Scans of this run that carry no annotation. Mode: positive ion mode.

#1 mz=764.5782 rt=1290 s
184.1260 = 243;
359.3134 = 84;
378.3092 = 999;
387.3026 = 602;
404.3410 = 186;
406.3640 = 414;
623.0513 = 62;
623.8128 = 72;
640.6636 = 136;
746.7067 = 168

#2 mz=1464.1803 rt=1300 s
720.5168 = 999;
734.5597 = 112;
742.6709 = 17;
744.4952 = 692;
746.6863 = 19;
757.9738 = 13;
758.5938 = 119;
903.6886 = 41;
927.5181 = 107;
1405.0796 = 54

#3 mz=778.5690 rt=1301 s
385.3188 = 188;
386.3074 = 373;
387.3253 = 288;
389.3395 = 171;
390.2917 = 426;
392.3290 = 738;
393.3214 = 999;
394.3395 = 504;
637.7009 = 79;
760.6093 = 366

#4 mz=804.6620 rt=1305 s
386.2580 = 175;
418.2762 = 307;
419.2474 = 578;
420.2709 = 339;
663.5107 = 979;
745.5261 = 999;
746.4935 = 152;
761.4432 = 818;
762.5067 = 104;
786.4979 = 137

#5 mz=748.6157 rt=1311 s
125.0006 = 14;
184.0455 = 15;
184.0543 = 19;
184.0746 = 999;
185.0782 = 258;
186.0789 = 103

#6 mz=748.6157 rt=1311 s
184.0349 = 999;
185.0287 = 255;
186.0583 = 102;
705.3635 = 18

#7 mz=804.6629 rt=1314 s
292.3505 = 33;
390.3069 = 999;
415.3452 = 509;
495.4212 = 13;
523.3948 = 19;
538.2922 = 14;
663.5803 = 87;
746.6331 = 21;
761.5766 = 13;
786.6218 = 132

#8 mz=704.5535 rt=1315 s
184.0742 = 149;
266.2853 = 91;
267.2887 = 127;
314.2795 = 110;
339.2911 = 616;
340.2945 = 999;
341.2975 = 749;
364.2631 = 107;
365.2663 = 110;
366.2690 = 87

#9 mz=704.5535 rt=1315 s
339.2930 = 190;
340.2894 = 384;
341.2863 = 212;
364.2310 = 689;
365.2365 = 999;
366.2484 = 608;
390.2679 = 51;
391.2762 = 112;
392.2947 = 64;
686.5646 = 355

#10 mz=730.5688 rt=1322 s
184.0748 = 113;
292.3011 = 38;
293.3043 = 59;
339.2913 = 618;
340.2945 = 999;
341.2977 = 582;
390.2769 = 76;
391.2823 = 128;
392.2853 = 74;
712.5604 = 36

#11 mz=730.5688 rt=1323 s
294.3274 = 14;
339.3082 = 164;
340.3297 = 262;
341.3137 = 159;
390.2925 = 620;
391.2988 = 999;
392.2797 = 630;
589.6650 = 11;
712.5223 = 305

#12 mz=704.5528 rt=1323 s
339.3790 = 228;
340.3563 = 330;
341.3615 = 234;
364.3286 = 718;
365.3338 = 983;
366.3249 = 626;
392.3607 = 176;
393.3739 = 243;
563.6020 = 999;
686.5992 = 444

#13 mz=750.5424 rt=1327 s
120.9669 = 300;
145.9987 = 93;
164.0094 = 744;
305.2858 = 111;
412.2614 = 62;
441.2404 = 177;
587.5435 = 294;
609.5256 = 281;
707.5032 = 999;
750.5449 = 280

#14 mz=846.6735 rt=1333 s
184.0222 = 297;
578.3708 = 57;
661.6012 = 999;
684.6797 = 41;
705.7212 = 30;
786.6073 = 58;
787.9882 = 140;
788.6284 = 936;
789.3085 = 27;
846.6721 = 22

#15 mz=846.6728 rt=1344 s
184.1425 = 19;
661.6688 = 581;
705.5928 = 999;
706.4338 = 14;
785.7717 = 27;
786.5947 = 98;
787.6954 = 161;
788.6505 = 920;
803.7438 = 16;
828.7645 = 18

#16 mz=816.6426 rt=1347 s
184.0029 = 999;
185.0257 = 188;
186.0148 = 51;
506.3542 = 15;
756.4045 = 20;
757.5051 = 24;
772.5338 = 28;
773.5234 = 32

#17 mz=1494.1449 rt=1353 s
605.7007 = 505;
606.6607 = 999;
607.5686 = 430;
732.5602 = 252;
734.6019 = 67;
746.6138 = 449;
747.6088 = 488;
748.5901 = 222;
971.6003 = 90;
1353.0627 = 87

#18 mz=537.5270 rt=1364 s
127.1012 = 185;
141.1711 = 140;
225.1838 = 242;
239.2222 = 155;
263.2347 = 160;
281.1846 = 999;
282.2740 = 146;
297.3196 = 360;
299.3026 = 288;
519.5042 = 218

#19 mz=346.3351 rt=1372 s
81.0791 = 80;
95.0978 = 114;
97.0781 = 107;
121.0476 = 216;
135.0989 = 236;
149.1747 = 127;
253.3095 = 107;
254.2800 = 532;
271.2805 = 175;
272.2921 = 999

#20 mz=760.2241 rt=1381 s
149.0457 = 151;
184.0744 = 999;
281.0525 = 122;
299.0635 = 313;
300.0641 = 123;
301.0612 = 157;
355.0720 = 102;
359.0303 = 157;
361.0285 = 134;
417.0367 = 148

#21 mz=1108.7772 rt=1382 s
283.2198 = 75;
586.6263 = 91;
604.6378 = 69;
737.6793 = 96;
766.2428 = 56;
794.4753 = 105;
830.6387 = 65;
928.8553 = 137;
1090.0457 = 271;
1090.9100 = 999

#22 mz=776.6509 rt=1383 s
120.9667 = 16;
164.0093 = 50;
184.0744 = 999;
184.0986 = 11;
185.0780 = 224;
186.0788 = 81;
465.2403 = 15;
613.5591 = 13;
635.5414 = 37;
733.5184 = 111

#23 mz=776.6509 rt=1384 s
184.0240 = 999;
185.0087 = 226;
185.9964 = 56;
414.2558 = 60;
465.2494 = 15;
483.2904 = 41;
635.5467 = 132;
652.5875 = 23;
653.6572 = 48;
733.4938 = 917

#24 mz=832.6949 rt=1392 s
387.1648 = 195;
418.3449 = 146;
446.3068 = 746;
691.5872 = 432;
730.4150 = 300;
731.5389 = 999;
774.5436 = 792;
775.5563 = 140;
789.5097 = 386;
814.5994 = 172

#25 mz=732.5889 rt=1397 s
339.3434 = 36;
340.3468 = 55;
341.3547 = 31;
364.3011 = 32;
365.3402 = 40;
392.3798 = 112;
393.3711 = 186;
394.3711 = 124;
591.6146 = 999;
714.6351 = 67

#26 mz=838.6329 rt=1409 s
146.9827 = 999;
467.2561 = 44;
633.5853 = 418;
652.6036 = 25;
653.6075 = 80;
654.6109 = 267;
655.5643 = 647;
778.6041 = 117;
779.5591 = 251;
838.6350 = 114

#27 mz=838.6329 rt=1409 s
633.6140 = 11;
654.8253 = 16;
655.6232 = 170;
777.8045 = 64;
778.8583 = 486;
779.8679 = 999

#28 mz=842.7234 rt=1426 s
184.0264 = 159;
604.5692 = 164;
622.6096 = 94;
766.6096 = 999;
767.3833 = 30;
782.8070 = 35;
783.7684 = 122;
784.6180 = 340;
785.8416 = 21;
799.5114 = 42

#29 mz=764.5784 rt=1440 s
102.1283 = 11;
146.9827 = 278;
184.0747 = 15;
335.3322 = 10;
600.6122 = 32;
618.6216 = 27;
640.4449 = 11;
640.5260 = 11;
640.6044 = 999

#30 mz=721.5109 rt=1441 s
90.0711 = 54;
97.0572 = 57;
184.0741 = 999;
185.0782 = 152;
210.8930 = 50;
289.6935 = 49;
465.9627 = 77;
521.8629 = 54;
557.3918 = 49;
603.4932 = 54

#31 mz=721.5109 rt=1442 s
184.0013 = 999;
580.6708 = 154;
597.5709 = 297;
601.5344 = 131;
623.6108 = 385;
639.5454 = 149;
661.0755 = 171;
661.7172 = 237;
702.6602 = 291;
703.6783 = 633

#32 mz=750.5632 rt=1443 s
183.9955 = 116;
364.3790 = 102;
626.5292 = 999;
652.5701 = 58;
663.3334 = 176;
692.4256 = 102;
707.5532 = 193;
731.5145 = 116;
732.5877 = 333;
733.4683 = 91

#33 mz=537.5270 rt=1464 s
99.1083 = 143;
127.1616 = 182;
141.1231 = 180;
155.1222 = 272;
169.1418 = 188;
225.2125 = 345;
239.2145 = 231;
263.2755 = 276;
281.3285 = 999;
297.2807 = 388

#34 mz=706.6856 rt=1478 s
165.9241 = 70;
184.0743 = 999;
324.9411 = 70;
327.0797 = 121;
328.0841 = 127;
362.3539 = 70;
453.2184 = 287;
454.2264 = 403;
579.3647 = 135;
580.3667 = 702

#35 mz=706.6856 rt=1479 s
184.1103 = 131;
453.2346 = 65;
454.2718 = 108;
579.3975 = 253;
580.3427 = 999;
630.5989 = 108;
648.6046 = 86;
675.6008 = 357;
688.7651 = 73;
689.5408 = 53

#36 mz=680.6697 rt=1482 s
324.3375 = 179;
381.3330 = 197;
604.6968 = 505;
620.5618 = 306;
622.4282 = 719;
644.5587 = 179;
650.6702 = 181;
661.8636 = 366;
662.5997 = 999;
663.5031 = 646

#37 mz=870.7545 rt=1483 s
184.0114 = 454;
632.5979 = 189;
650.5191 = 94;
794.0366 = 130;
794.6957 = 999;
810.7710 = 79;
811.6767 = 127;
812.6299 = 360;
824.6947 = 40;
852.7866 = 40

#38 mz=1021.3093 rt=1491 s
711.5647 = 636;
881.6051 = 305;
939.5545 = 434;
961.6539 = 999;
962.6917 = 464;
963.7228 = 371;
974.7416 = 273;
989.9274 = 308;
1002.8282 = 818;
1003.7388 = 508

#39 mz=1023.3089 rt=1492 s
454.3868 = 170;
839.9799 = 194;
840.8918 = 244;
928.2217 = 166;
963.0157 = 167;
963.8203 = 999;
965.0891 = 344;
990.8752 = 210;
1004.7012 = 229;
1005.9001 = 631

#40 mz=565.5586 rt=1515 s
127.0495 = 241;
141.1135 = 236;
155.0842 = 345;
169.1433 = 364;
183.1422 = 383;
239.2481 = 194;
253.1653 = 555;
291.3145 = 512;
297.2500 = 438;
309.3162 = 999

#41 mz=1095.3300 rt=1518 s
486.3763 = 318;
491.3436 = 333;
757.6489 = 341;
785.5674 = 999;
786.5072 = 424;
813.7177 = 407;
1035.8251 = 367;
1036.6730 = 609;
1077.2758 = 892;
1078.0513 = 312

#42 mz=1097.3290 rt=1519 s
590.5866 = 438;
894.7933 = 682;
1014.6652 = 653;
1016.0435 = 452;
1037.1112 = 636;
1038.9948 = 999;
1049.8015 = 394;
1052.1130 = 441;
1075.9050 = 437;
1079.6830 = 913

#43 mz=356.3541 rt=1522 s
224.0826 = 66;
251.2086 = 65;
252.0201 = 39;
268.0120 = 152;
270.1765 = 51;
294.3507 = 75;
295.2271 = 63;
297.2322 = 81;
312.3461 = 37;
338.3534 = 999

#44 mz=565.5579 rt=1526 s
169.1260 = 146;
253.2267 = 159;
281.2917 = 841;
291.3627 = 127;
297.3446 = 224;
299.2799 = 284;
309.3576 = 999;
310.3480 = 165;
327.3941 = 259;
547.5285 = 490

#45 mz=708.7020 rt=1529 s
540.4659 = 260;
562.3744 = 247;
582.3850 = 209;
624.7141 = 273;
632.7184 = 629;
650.5614 = 926;
675.6229 = 541;
676.6318 = 999;
677.7547 = 699;
690.6414 = 336

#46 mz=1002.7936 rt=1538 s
605.6794 = 181;
657.6476 = 183;
738.6346 = 383;
766.6020 = 165;
819.7639 = 158;
920.6923 = 243;
943.0189 = 328;
983.7961 = 385;
984.8159 = 999;
985.9153 = 165

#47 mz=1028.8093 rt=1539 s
504.3253 = 668;
522.2662 = 241;
746.5712 = 289;
764.5443 = 999;
946.8149 = 267;
968.7801 = 637;
969.7644 = 499;
998.9489 = 413;
1009.9429 = 362;
1010.9529 = 311

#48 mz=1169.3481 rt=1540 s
1025.8826 = 811;
1043.8809 = 413;
1051.1660 = 435;
1052.0476 = 638;
1101.8677 = 407;
1110.9739 = 632;
1111.8020 = 385;
1151.8503 = 568;
1152.7329 = 999;
1154.0594 = 428

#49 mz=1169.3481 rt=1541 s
1024.8191 = 776;
1050.9454 = 542;
1051.8887 = 593;
1053.9432 = 410;
1087.2246 = 384;
1111.9558 = 447;
1125.2377 = 346;
1151.0132 = 999;
1152.0963 = 720;
1158.0253 = 391

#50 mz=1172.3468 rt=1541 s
570.4146 = 306;
631.5740 = 352;
980.1096 = 393;
1087.4172 = 282;
1090.9827 = 298;
1111.0948 = 325;
1113.9075 = 399;
1136.2710 = 307;
1154.0079 = 999;
1154.9745 = 681

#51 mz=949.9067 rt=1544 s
132.0665 = 25;
268.3015 = 76;
269.3050 = 22;
338.3074 = 160;
339.3107 = 60;
399.3604 = 999;
400.3637 = 411;
605.6017 = 501;
606.6049 = 506;
949.9195 = 15

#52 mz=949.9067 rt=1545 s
268.3271 = 36;
338.3600 = 14;
399.6712 = 999;
605.5411 = 510;
606.1870 = 633;
931.8417 = 19

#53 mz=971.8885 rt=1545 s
605.7480 = 13;
634.6979 = 29;
840.9142 = 44;
895.9699 = 35;
896.9706 = 14;
939.9628 = 999;
940.9646 = 378;
953.9766 = 37;
954.9314 = 23

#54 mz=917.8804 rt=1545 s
101.9853 = 16;
171.1137 = 10;
268.3014 = 44;
338.3073 = 86;
367.3338 = 999;
580.5797 = 14;
605.6015 = 436;
618.5960 = 24;
917.8810 = 383

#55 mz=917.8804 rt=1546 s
338.3563 = 11;
580.5914 = 13;
605.8777 = 999;
618.6146 = 21;
899.8365 = 145

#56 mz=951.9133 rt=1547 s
268.3017 = 83;
269.3052 = 68;
338.3074 = 166;
339.3107 = 181;
399.3606 = 819;
400.3638 = 999;
401.3666 = 401;
605.6017 = 213;
606.6050 = 702;
607.6083 = 744

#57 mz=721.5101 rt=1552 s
184.0076 = 219;
397.2770 = 418;
493.3776 = 115;
595.3563 = 788;
597.5064 = 197;
637.6473 = 176;
661.6529 = 225;
663.5741 = 203;
702.6242 = 288;
703.6238 = 999

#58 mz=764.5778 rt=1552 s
496.7836 = 69;
497.5273 = 338;
551.6617 = 65;
623.5715 = 92;
704.7115 = 64;
706.5417 = 65;
721.5137 = 100;
745.6063 = 327;
746.5653 = 999;
747.6425 = 131

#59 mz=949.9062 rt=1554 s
132.0663 = 19;
146.9827 = 45;
268.3014 = 76;
338.3073 = 185;
399.3603 = 999;
605.6016 = 717;
744.6982 = 18;
766.6810 = 32;
949.9205 = 29

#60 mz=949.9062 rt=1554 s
268.2918 = 22;
605.8552 = 999;
766.6648 = 25;
889.8160 = 20;
890.6762 = 125;
931.8140 = 12

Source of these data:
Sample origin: Homo sapiens
Instrument: LTQ Orbitrap Velos
Study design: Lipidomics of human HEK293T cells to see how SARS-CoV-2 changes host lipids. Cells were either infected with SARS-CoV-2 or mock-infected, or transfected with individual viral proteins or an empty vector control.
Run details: time: 48 h; treatment: viral protein NSP1 plasmid; strain: HEK293T; material: cells
Study: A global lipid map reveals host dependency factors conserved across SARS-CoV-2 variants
